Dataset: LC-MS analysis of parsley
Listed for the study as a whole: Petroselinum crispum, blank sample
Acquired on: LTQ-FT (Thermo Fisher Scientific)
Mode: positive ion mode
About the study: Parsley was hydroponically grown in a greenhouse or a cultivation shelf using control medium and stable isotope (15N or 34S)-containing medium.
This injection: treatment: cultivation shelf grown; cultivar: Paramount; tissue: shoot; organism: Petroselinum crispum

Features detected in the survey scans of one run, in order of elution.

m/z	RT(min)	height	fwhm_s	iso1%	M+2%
522.228	11.49	4.7e4	9	-	-
536.699	11.49	4.4e4	7	-	-
628.672	11.49	4.3e4	19	-	-
749.424	11.49	4.2e4	46	-	-
747.088	11.51	1.5e5	46	-	-
677.023	11.51	1.4e5	45	-	-
502.637	11.51	1.4e5	5	-	-
560.321	11.51	1.3e5	52	-	-
1127.638	11.51	1.2e5	35	-	-
616.664	11.51	1.2e5	12	-	-
1122.359	11.51	1.1e5	34	-	-
563.836	11.51	1.1e5	49	-	-
868.549	11.51	1.0e5	12	-	-
702.623	11.51	9.5e4	13	-	-
519.587	11.51	8.8e4	45	-	-
518.838	11.51	8.6e4	52	-	-
670.672	11.51	8.1e4	16	48	-
614.338	11.51	7.9e4	5	-	-
754.633	11.51	7.6e4	16	-	-
534.701	11.51	6.9e4	9	-	-
519.963	11.51	6.7e4	40	-	-
759.705	11.51	6.4e4	11	-	-
1343.879	11.51	6.2e4	32	-	-
258.900	11.51	5.5e4	13	-	-
1100.513	11.51	5.4e4	14	-	-
664.658	11.51	5.4e4	7	-	-
822.621	11.51	5.3e4	10	-	-
561.634	11.51	5.2e4	46	-	-
872.546	11.51	5.2e4	13	-	-
704.621	11.51	5.1e4	10	-	-
461.771	11.51	4.6e4	13	-	-
779.640	11.51	4.2e4	13	-	-
745.539	11.51	4.2e4	44	-	-
449.942	11.51	4.1e4	46	-	-
957.122	11.51	4.0e4	40	-	-
846.630	11.53	1.4e5	17	-	-
764.666	11.53	1.2e5	17	-	-
394.925	11.53	1.0e5	17	-	-
837.594	11.53	9.8e4	10	-	-
752.636	11.53	9.4e4	16	-	-
